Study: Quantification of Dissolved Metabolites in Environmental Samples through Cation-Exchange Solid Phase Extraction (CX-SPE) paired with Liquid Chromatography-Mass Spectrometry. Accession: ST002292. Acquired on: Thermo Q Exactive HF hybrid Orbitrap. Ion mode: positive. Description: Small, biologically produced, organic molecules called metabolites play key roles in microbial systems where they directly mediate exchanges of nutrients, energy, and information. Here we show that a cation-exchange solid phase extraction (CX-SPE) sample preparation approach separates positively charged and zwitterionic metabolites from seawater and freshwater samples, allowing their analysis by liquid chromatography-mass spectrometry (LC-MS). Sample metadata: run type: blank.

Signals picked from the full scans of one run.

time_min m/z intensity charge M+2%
13.02 91.030 1.6e5 - -
13.15 62.061 3.1e5 - -
13.17 60.058 4.6e5 - -
13.18 62.982 3.5e5 - -
13.27 111.092 2.1e5 - -
13.27 113.108 1.5e5 - -
13.30 87.092 4.6e5 - -
13.40 60.058 4.5e5 - -
13.60 62.061 2.8e5 1 -
13.71 60.058 4.6e5 - -
13.76 274.910 1.3e5 - -
13.96 128.954 2.3e6 - -
13.97 144.928 2.4e5 - -
13.99 168.946 1.9e5 - -
14.07 234.918 2.6e5 - -
14.19 87.092 5.2e5 - -
14.27 268.947 2.8e5 - -
14.29 470.941 3.3e5 1 8
14.34 319.107 1.2e6 1 4
14.34 246.965 8.2e5 1 5
14.34 287.991 3.7e5 1 -
14.35 308.939 1.4e5 - -
14.60 156.949 1.5e5 - -
14.72 204.913 1.7e5 - -
14.75 62.061 3.2e5 1 -
14.83 60.058 5.7e5 - -
14.88 100.076 1.9e5 1 -
14.88 257.091 1.9e5 - -
14.88 183.965 1.4e5 - -
14.88 133.028 1.4e5 - -
14.89 220.916 1.2e5 - -
14.91 215.081 1.8e6 - -
14.91 137.983 2.4e5 - -
14.92 142.939 8.2e5 - -
14.92 382.837 3.1e5 - -
14.92 257.933 1.6e5 - -
14.94 60.058 5.8e5 - -
14.99 270.148 1.9e6 1 6
14.99 262.888 7.7e5 - -
15.02 354.027 1.4e5 - -
15.04 284.870 2.2e5 - -
15.05 306.852 1.4e5 - -
15.12 164.921 8.6e5 - -
15.24 204.913 2.4e5 - -
15.30 60.058 4.8e5 - -
15.56 87.092 2.9e5 - -
15.65 60.058 5.0e5 - -
15.81 60.058 5.1e5 - -
15.96 60.058 5.5e5 - -
16.04 62.061 2.3e5 - -
16.51 60.058 5.0e5 - -
16.74 60.058 5.8e5 - -
16.84 87.092 3.4e5 - -
17.27 60.064 1.9e6 - -
17.27 60.058 6.0e5 - -
17.71 60.058 6.0e5 - -
18.43 90.092 1.0e6 - -
19.14 87.092 1.3e5 - -
19.19 60.058 6.0e5 - -
19.38 62.982 3.8e5 - -
19.97 60.058 5.4e5 - -
20.17 60.058 5.8e5 - -
20.45 128.954 2.8e6 - -
21.02 144.928 2.3e5 - -
21.25 139.018 2.8e5 1 -
21.27 179.035 1.9e5 - -
21.33 168.946 2.7e5 - -
21.38 97.992 2.4e5 - -
21.43 234.918 3.6e5 1 -
21.46 274.910 1.9e5 - -
21.53 85.077 2.6e6 - -
21.53 73.077 2.5e6 1 -
21.53 87.092 2.2e6 - -
21.53 126.103 5.7e5 - -
21.53 111.092 4.7e5 - -
21.53 100.087 3.6e5 - -
21.53 84.045 3.3e5 - -
21.53 70.066 2.9e5 - -
21.53 116.082 2.1e5 - -
21.53 142.098 1.9e5 - -
21.53 99.092 1.8e5 - -
21.53 117.103 1.8e5 - -
21.53 89.072 1.7e5 - -
21.53 127.087 1.7e5 - -
21.53 115.087 1.6e5 - -
21.53 131.082 1.5e5 - -
21.53 113.108 1.5e5 - -
21.53 128.082 1.5e5 - -
